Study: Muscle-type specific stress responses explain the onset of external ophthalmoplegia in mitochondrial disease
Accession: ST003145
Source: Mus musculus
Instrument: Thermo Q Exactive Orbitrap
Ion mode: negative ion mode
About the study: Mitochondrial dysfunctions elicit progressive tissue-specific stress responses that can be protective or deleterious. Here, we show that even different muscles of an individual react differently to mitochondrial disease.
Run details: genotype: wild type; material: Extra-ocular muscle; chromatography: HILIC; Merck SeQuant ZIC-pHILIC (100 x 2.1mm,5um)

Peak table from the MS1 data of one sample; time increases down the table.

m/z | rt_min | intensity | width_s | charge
74.994 | 14.38 | 2.7e5 | 23 | -
60.998 | 14.44 | 1.9e6 | 5 | -
59.025 | 14.56 | 2.0e5 | 12 | -
143.108 | 14.60 | 5.5e5 | 13 | -
134.925 | 14.62 | 1.9e5 | 11 | -
227.201 | 14.66 | 3.8e5 | 51 | -
60.988 | 14.72 | 2.6e6 | 5 | -
60.998 | 14.72 | 2.3e6 | 8 | -
74.025 | 14.76 | 2.3e5 | 26 | -
60.021 | 14.78 | 2.5e5 | 149 | -
59.025 | 14.84 | 1.9e5 | 13 | -
61.005 | 14.86 | 4.9e6 | 5 | -
131.083 | 14.90 | 5.4e5 | 13 | -
62.013 | 14.94 | 2.3e5 | 10 | -
116.929 | 14.95 | 1.9e5 | 12 | -
237.124 | 14.97 | 3.4e5 | 31 | -
133.014 | 14.97 | 3.3e5 | 117 | -
61.011 | 14.99 | 3.6e5 | 23 | -
118.958 | 14.99 | 1.8e5 | 11 | -
60.998 | 15.01 | 2.0e6 | 17 | -
60.987 | 15.01 | 8.2e5 | 13 | -
60.930 | 15.01 | 3.9e5 | 24 | -
117.020 | 15.01 | 2.0e5 | 13 | -
87.045 | 15.03 | 2.5e5 | 12 | -
115.040 | 15.05 | 3.0e5 | 27 | -
91.649 | 15.07 | 1.4e5 | 8 | -
102.056 | 15.09 | 3.0e5 | 51 | -
74.025 | 15.17 | 1.9e5 | 6 | -
60.998 | 15.19 | 1.4e6 | 6 | -
78.959 | 15.23 | 3.5e5 | 41 | -
172.917 | 15.25 | 2.9e5 | 14 | -
116.929 | 15.25 | 2.4e5 | 16 | -
91.029 | 15.27 | 2.0e5 | 13 | -
103.040 | 15.29 | 1.5e5 | 18 | -
101.025 | 15.41 | 2.4e5 | 40 | -
60.988 | 15.43 | 1.7e6 | 9 | -
56.996 | 15.43 | 2.2e5 | 32 | -
60.998 | 15.45 | 2.0e6 | 6 | -
60.989 | 15.45 | 1.3e6 | 25 | -
112.938 | 15.45 | 1.1e6 | 12 | -
114.933 | 15.45 | 2.1e5 | 7 | -
62.013 | 15.45 | 2.1e5 | 20 | -
71.014 | 15.53 | 2.7e5 | 24 | -
59.985 | 15.58 | 2.4e5 | 19 | -
85.030 | 15.58 | 2.4e5 | 47 | -
60.988 | 15.60 | 1.8e6 | 6 | -
129.092 | 15.62 | 1.8e5 | 11 | -
116.929 | 15.64 | 2.9e5 | 14 | -
59.997 | 15.66 | 2.5e5 | 45 | -
199.170 | 15.68 | 2.3e5 | 19 | -
90.972 | 15.70 | 8.3e5 | 64 | -
213.078 | 15.70 | 3.0e5 | 11 | -
152.927 | 15.72 | 2.3e5 | 6 | -
60.998 | 15.80 | 1.9e6 | 7 | -
96.970 | 15.80 | 1.7e6 | 138 | -
61.004 | 15.80 | 1.1e6 | 8 | -
115.040 | 15.80 | 2.6e5 | 20 | -
117.020 | 15.82 | 2.2e5 | 12 | -
152.927 | 15.88 | 1.6e5 | 6 | -
59.985 | 15.90 | 2.4e5 | 19 | -
103.040 | 15.90 | 1.7e5 | 11 | -
101.025 | 15.96 | 2.4e5 | 13 | -
59.014 | 15.98 | 1.7e6 | 335 | -
129.092 | 16.00 | 1.6e5 | 10 | -
237.124 | 16.02 | 3.5e5 | 30 | -
91.649 | 16.02 | 2.3e5 | 51 | -
74.025 | 16.02 | 1.8e5 | 9 | -
95.986 | 16.06 | 2.5e5 | 12 | -
145.098 | 16.08 | 2.1e6 | 7 | -
61.005 | 16.12 | 3.5e6 | 6 | -
60.998 | 16.12 | 1.7e6 | 8 | -
78.959 | 16.12 | 2.2e5 | 7 | -
139.976 | 16.14 | 2.0e5 | 8 | -
145.098 | 16.16 | 2.4e6 | 9 | 1
191.020 | 16.16 | 7.9e5 | 39 | -
213.078 | 16.18 | 2.0e5 | 8 | -
85.030 | 16.26 | 3.1e5 | 20 | -
91.029 | 16.26 | 1.7e5 | 7 | -
88.041 | 16.28 | 6.4e5 | 78 | -
90.972 | 16.30 | 9.3e5 | 32 | -
116.960 | 16.34 | 4.0e5 | 21 | -
102.056 | 16.36 | 3.0e5 | 58 | -
59.997 | 16.36 | 2.8e5 | 87 | -
134.961 | 16.38 | 2.6e5 | 31 | -
133.014 | 16.38 | 2.1e5 | 18 | -
213.078 | 16.42 | 3.2e5 | 24 | -
74.025 | 16.48 | 2.3e5 | 27 | -
62.013 | 16.48 | 2.2e5 | 11 | -
60.021 | 16.48 | 1.9e5 | 11 | -
110.073 | 16.50 | 2.6e5 | 23 | -
61.998 | 16.60 | 1.2e6 | 6 | -
101.025 | 16.60 | 2.6e5 | 20 | -
78.959 | 16.60 | 2.2e5 | 13 | -
256.236 | 16.62 | 3.9e5 | 13 | -
60.021 | 16.67 | 2.1e5 | 13 | -
179.056 | 16.75 | 2.0e5 | 11 | -
85.030 | 16.79 | 3.0e5 | 40 | -
60.997 | 16.81 | 2.3e6 | 7 | -
60.986 | 16.81 | 8.4e5 | 7 | -
173.104 | 16.83 | 4.4e6 | 19 | 1
73.030 | 16.83 | 1.9e5 | 11 | -
59.025 | 16.85 | 2.1e5 | 7 | -
131.083 | 16.87 | 5.5e5 | 18 | -
114.056 | 16.89 | 1.4e5 | 11 | -
110.073 | 16.91 | 2.4e5 | 19 | -
64.001 | 16.99 | 2.3e5 | 9 | -
213.079 | 17.01 | 2.6e5 | 5 | -
284.268 | 17.07 | 3.9e5 | 26 | -
78.959 | 17.19 | 2.3e5 | 12 | -
60.998 | 17.21 | 1.7e6 | 6 | -
60.990 | 17.23 | 2.4e6 | 6 | -
60.979 | 17.27 | 8.6e5 | 6 | -
73.030 | 17.27 | 1.6e5 | 6 | -
256.236 | 17.33 | 3.7e5 | 37 | -
100.986 | 17.33 | 2.0e5 | 11 | -
74.025 | 17.39 | 2.7e5 | 20 | -
71.014 | 17.47 | 1.9e5 | 11 | -
227.202 | 17.49 | 2.6e5 | 75 | -
90.972 | 17.51 | 9.9e5 | 93 | -
115.040 | 17.55 | 3.2e5 | 124 | -
85.030 | 17.60 | 2.1e5 | 20 | -
114.056 | 17.62 | 1.4e5 | 12 | -
78.959 | 17.68 | 2.6e5 | 14 | -
128.035 | 17.68 | 1.5e5 | 11 | -
117.020 | 17.70 | 2.3e5 | 30 | -
116.960 | 17.76 | 1.9e5 | 20 | -
84.009 | 17.78 | 6.3e5 | 72 | -
148.962 | 17.86 | 2.0e5 | 16 | -
237.124 | 17.90 | 3.4e5 | 67 | -
101.025 | 17.90 | 2.4e5 | 69 | -
74.025 | 17.90 | 2.3e5 | 24 | -
120.972 | 18.02 | 1.8e5 | 12 | -
60.988 | 18.04 | 1.7e6 | 14 | -
60.998 | 18.04 | 1.2e6 | 11 | -
60.999 | 18.04 | 8.6e5 | 8 | -
284.267 | 18.04 | 2.2e5 | 13 | -
103.040 | 18.06 | 2.1e5 | 18 | -
60.998 | 18.10 | 1.8e6 | 5 | -
59.025 | 18.10 | 1.9e5 | 8 | -
60.968 | 18.14 | 2.2e5 | 62 | -
284.267 | 18.16 | 2.4e5 | 25 | -
59.997 | 18.22 | 2.2e5 | 72 | -
100.986 | 18.24 | 2.0e5 | 56 | -
116.960 | 18.24 | 1.6e5 | 12 | -
227.202 | 18.26 | 2.7e5 | 16 | -
152.927 | 18.26 | 2.4e5 | 43 | -
60.997 | 18.34 | 2.0e6 | 19 | -
85.030 | 18.34 | 3.0e5 | 49 | -
213.078 | 18.36 | 3.1e5 | 11 | -
61.006 | 18.44 | 3.3e6 | 10 | -
61.006 | 18.44 | 2.2e6 | 8 | -
117.020 | 18.44 | 2.0e5 | 10 | -
103.015 | 18.46 | 1.8e5 | 21 | -
60.996 | 18.48 | 1.5e6 | 16 | -
61.006 | 18.50 | 3.8e6 | 7 | -
91.649 | 18.52 | 1.6e5 | 7 | -
129.092 | 18.58 | 2.3e5 | 19 | -
60.998 | 18.62 | 1.8e6 | 6 | -
120.972 | 18.62 | 1.7e5 | 13 | -
110.073 | 18.68 | 1.6e5 | 11 | -
136.950 | 18.70 | 1.9e5 | 14 | -
102.056 | 18.72 | 3.1e5 | 130 | -
284.267 | 18.72 | 2.1e5 | 6 | -
59.025 | 18.74 | 2.8e5 | 10 | -
156.943 | 18.76 | 1.8e5 | 11 | -
227.202 | 18.80 | 2.2e5 | 29 | -
148.962 | 18.82 | 2.1e5 | 26 | -
61.006 | 18.84 | 4.7e6 | 5 | -
60.998 | 18.84 | 1.5e6 | 8 | -
129.092 | 18.84 | 2.4e5 | 12 | -
117.020 | 18.84 | 2.4e5 | 13 | -
256.236 | 18.86 | 3.4e5 | 38 | -
87.045 | 18.86 | 2.3e5 | 12 | -
179.056 | 18.86 | 1.7e5 | 8 | -
60.988 | 18.88 | 1.4e6 | 13 | -
134.961 | 18.88 | 2.7e5 | 143 | -
73.030 | 18.94 | 1.6e5 | 20 | -
91.649 | 18.96 | 1.8e5 | 6 | -
60.998 | 19.00 | 1.1e6 | 12 | -
60.021 | 19.00 | 2.3e5 | 18 | -
59.025 | 19.00 | 1.5e5 | 14 | -
61.044 | 19.04 | 5.5e5 | 11 | -
103.040 | 19.04 | 1.7e5 | 24 | -
60.988 | 19.06 | 1.8e6 | 7 | -
179.056 | 19.08 | 1.8e5 | 7 | -
116.072 | 19.18 | 3.0e5 | 24 | -
120.972 | 19.18 | 2.4e5 | 21 | -
101.025 | 19.18 | 1.9e5 | 12 | -
284.268 | 19.20 | 2.2e5 | 10 | -
94.993 | 19.29 | 6.1e5 | 70 | -
134.961 | 19.29 | 3.0e5 | 14 | -
102.056 | 19.31 | 2.7e5 | 39 | -
237.124 | 19.35 | 3.6e5 | 81 | -
60.988 | 19.39 | 1.5e6 | 6 | -
115.040 | 19.39 | 3.0e5 | 143 | -
73.030 | 19.39 | 1.7e5 | 11 | -
227.202 | 19.41 | 2.4e5 | 14 | -
284.267 | 19.43 | 1.7e5 | 21 | -
171.139 | 19.45 | 2.6e5 | 12 | -
213.078 | 19.45 | 2.3e5 | 35 | -
87.045 | 19.45 | 2.1e5 | 13 | -
121.041 | 19.49 | 5.0e5 | 15 | -
152.927 | 19.49 | 2.1e5 | 6 | -
256.236 | 19.55 | 2.8e5 | 19 | -
60.021 | 19.61 | 2.1e5 | 60 | -
60.981 | 19.65 | 3.5e6 | 11 | -
94.993 | 19.67 | 6.4e5 | 26 | -
227.202 | 19.69 | 2.6e5 | 51 | -
60.998 | 19.75 | 1.7e6 | 11 | -
59.985 | 19.83 | 3.0e5 | 14 | -
86.025 | 19.87 | 1.5e5 | 8 | -
60.998 | 19.89 | 2.1e6 | 6 | -
60.989 | 19.89 | 1.5e6 | 10 | -
129.092 | 19.89 | 1.6e5 | 12 | -
284.267 | 19.91 | 1.8e5 | 8 | -
87.045 | 19.93 | 1.9e5 | 14 | -
117.020 | 19.95 | 2.1e5 | 24 | -
61.006 | 20.01 | 3.8e6 | 6 | -
90.972 | 20.01 | 1.4e6 | 193 | -
171.139 | 20.01 | 2.0e5 | 8 | -
60.988 | 20.03 | 1.3e6 | 12 | -
116.960 | 20.07 | 1.7e5 | 25 | -
284.268 | 20.11 | 1.7e5 | 10 | -
60.988 | 20.17 | 1.7e6 | 7 | -
60.998 | 20.17 | 1.7e6 | 5 | -
59.997 | 20.17 | 2.4e5 | 51 | -
62.013 | 20.17 | 2.1e5 | 20 | -
152.927 | 20.17 | 1.8e5 | 18 | -
199.170 | 20.17 | 1.7e5 | 7 | -
102.056 | 20.21 | 3.2e5 | 103 | -
148.962 | 20.21 | 2.0e5 | 6 | -
61.006 | 20.27 | 4.3e6 | 7 | -
59.985 | 20.27 | 2.7e5 | 31 | -
156.943 | 20.29 | 1.9e5 | 8 | -
74.994 | 20.31 | 6.5e5 | 86 | -
168.961 | 20.31 | 1.7e5 | 12 | -
74.025 | 20.33 | 2.5e5 | 25 | -
164.072 | 20.35 | 1.7e5 | 11 | -
60.997 | 20.37 | 1.4e6 | 18 | -
213.078 | 20.39 | 2.5e5 | 29 | -
284.268 | 20.41 | 2.2e5 | 11 | -
75.009 | 20.43 | 3.5e5 | 23 | -
94.993 | 20.47 | 7.2e5 | 50 | -
87.045 | 20.51 | 2.0e5 | 32 | -
60.943 | 20.53 | 3.6e5 | 8 | -
100.986 | 20.53 | 2.0e5 | 8 | -
101.025 | 20.55 | 2.3e5 | 12 | -
256.236 | 20.57 | 3.1e5 | 48 | -
152.927 | 20.57 | 2.3e5 | 11 | -
74.025 | 20.59 | 2.3e5 | 14 | -
148.962 | 20.61 | 2.4e5 | 32 | -
86.025 | 20.65 | 2.1e5 | 29 | -
71.014 | 20.67 | 1.5e5 | 13 | -
179.056 | 20.69 | 1.8e5 | 17 | -
60.980 | 20.71 | 2.0e6 | 6 | -
143.071 | 20.75 | 1.9e5 | 8 | -
87.045 | 20.79 | 1.5e5 | 5 | -
60.998 | 20.81 | 2.0e6 | 12 | -
59.985 | 20.81 | 2.9e5 | 16 | -
61.009 | 20.82 | 4.2e5 | 13 | -
134.961 | 20.84 | 3.1e5 | 17 | -
129.092 | 20.86 | 1.7e5 | 12 | -
116.960 | 20.88 | 2.9e5 | 30 | -
60.999 | 20.96 | 9.1e5 | 5 | -
60.988 | 20.98 | 1.9e6 | 7 | -
74.025 | 21.02 | 2.3e5 | 22 | -
156.943 | 21.04 | 2.4e5 | 17 | -
91.649 | 21.04 | 1.5e5 | 13 | -
73.029 | 21.06 | 2.0e5 | 12 | -
213.078 | 21.08 | 3.4e5 | 27 | -
60.997 | 21.12 | 1.2e6 | 6 | -
60.988 | 21.16 | 1.7e6 | 13 | -
60.998 | 21.28 | 1.7e6 | 11 | -
96.970 | 21.28 | 5.8e5 | 43 | -
91.022 | 21.32 | 2.2e6 | 35 | -
205.160 | 21.32 | 2.9e5 | 19 | -
75.009 | 21.34 | 3.2e5 | 19 | -
92.022 | 21.38 | 2.1e5 | 7 | -
129.092 | 21.38 | 2.0e5 | 7 | -
94.993 | 21.40 | 3.6e5 | 40 | -
101.025 | 21.42 | 2.9e5 | 12 | -
62.013 | 21.58 | 2.3e5 | 19 | -
165.041 | 21.60 | 2.9e5 | 65 | -
115.040 | 21.62 | 2.4e5 | 8 | -
135.945 | 21.70 | 4.9e5 | 22 | -
101.025 | 21.72 | 2.3e5 | 7 | -
102.056 | 21.74 | 2.3e5 | 8 | -
86.025 | 21.78 | 2.8e5 | 16 | -
60.988 | 21.80 | 2.3e6 | 10 | -
61.007 | 21.80 | 1.8e6 | 6 | -
60.021 | 21.82 | 2.8e5 | 31 | -
199.170 | 21.84 | 2.0e5 | 17 | -
169.098 | 21.84 | 1.9e5 | 16 | -
100.946 | 21.86 | 4.0e5 | 42 | -
59.997 | 21.88 | 2.7e5 | 14 | -
75.009 | 21.88 | 2.1e5 | 12 | -
61.005 | 21.90 | 4.7e6 | 5 | -
98.949 | 21.92 | 1.1e6 | 32 | -
60.987 | 21.92 | 1.1e6 | 10 | -
239.059 | 21.94 | 2.4e5 | 24 | -
154.087 | 21.98 | 2.6e5 | 13 | -
213.078 | 22.00 | 2.6e5 | 37 | -
61.044 | 22.08 | 6.3e5 | 10 | -
61.012 | 22.08 | 5.7e5 | 16 | -
87.045 | 22.10 | 2.2e5 | 23 | -
154.087 | 22.20 | 2.0e5 | 8 | -
137.941 | 22.24 | 2.0e5 | 19 | -
121.041 | 22.28 | 3.6e5 | 57 | -
116.072 | 22.36 | 4.1e5 | 17 | -
115.040 | 22.38 | 2.9e5 | 14 | -
60.988 | 22.42 | 2.0e6 | 6 | -
61.000 | 22.42 | 1.2e6 | 7 | -
265.148 | 22.50 | 4.1e5 | 16 | -
86.025 | 22.52 | 3.2e5 | 11 | -
59.997 | 22.54 | 2.8e5 | 24 | -
62.013 | 22.58 | 3.5e5 | 56 | -
61.006 | 22.62 | 3.8e6 | 5 | -
60.988 | 22.62 | 1.3e6 | 11 | -
59.014 | 22.76 | 2.1e6 | 107 | -
86.025 | 22.78 | 5.7e5 | 33 | -
72.009 | 22.78 | 4.6e5 | 20 | -
115.040 | 22.78 | 4.6e5 | 57 | -
61.988 | 22.80 | 2.7e6 | 22 | -
60.998 | 22.80 | 1.9e6 | 8 | -
87.009 | 22.80 | 5.5e5 | 17 | -
75.009 | 22.82 | 4.1e5 | 25 | -
59.014 | 22.84 | 2.8e6 | 18 | -
117.020 | 22.84 | 4.0e5 | 33 | -
60.011 | 22.86 | 3.4e5 | 6 | -
60.988 | 22.88 | 1.4e6 | 18 | -
73.030 | 22.88 | 2.9e5 | 7 | -
80.965 | 22.90 | 7.8e5 | 17 | -
102.056 | 22.90 | 3.5e5 | 47 | -
265.148 | 22.90 | 2.7e5 | 8 | -
199.170 | 22.94 | 3.5e5 | 39 | -
169.098 | 22.98 | 2.7e5 | 17 | -
156.012 | 23.00 | 8.1e5 | 23 | -
213.078 | 23.04 | 4.6e5 | 24 | -
214.071 | 23.04 | 2.0e5 | 14 | -
61.044 | 23.06 | 4.6e5 | 41 | -
60.989 | 23.08 | 1.3e6 | 12 | -
165.041 | 23.08 | 2.4e5 | 13 | -
129.092 | 23.12 | 2.9e5 | 59 | -
143.071 | 23.12 | 2.2e5 | 8 | -
166.054 | 23.20 | 1.2e6 | 131 | -
179.056 | 23.22 | 2.3e5 | 7 | -
60.981 | 23.26 | 4.2e6 | 7 | -
265.148 | 23.28 | 3.3e5 | 28 | -
269.248 | 23.28 | 2.1e5 | 8 | -
60.981 | 23.34 | 2.3e6 | 5 | -
91.649 | 23.34 | 1.4e5 | 10 | -
60.998 | 23.58 | 1.5e6 | 5 | -
75.009 | 23.64 | 2.3e5 | 26 | -
233.155 | 23.68 | 2.1e5 | 10 | -
117.020 | 23.70 | 2.4e5 | 10 | -
115.040 | 23.78 | 2.2e5 | 5 | -
60.981 | 23.84 | 1.7e6 | 5 | -
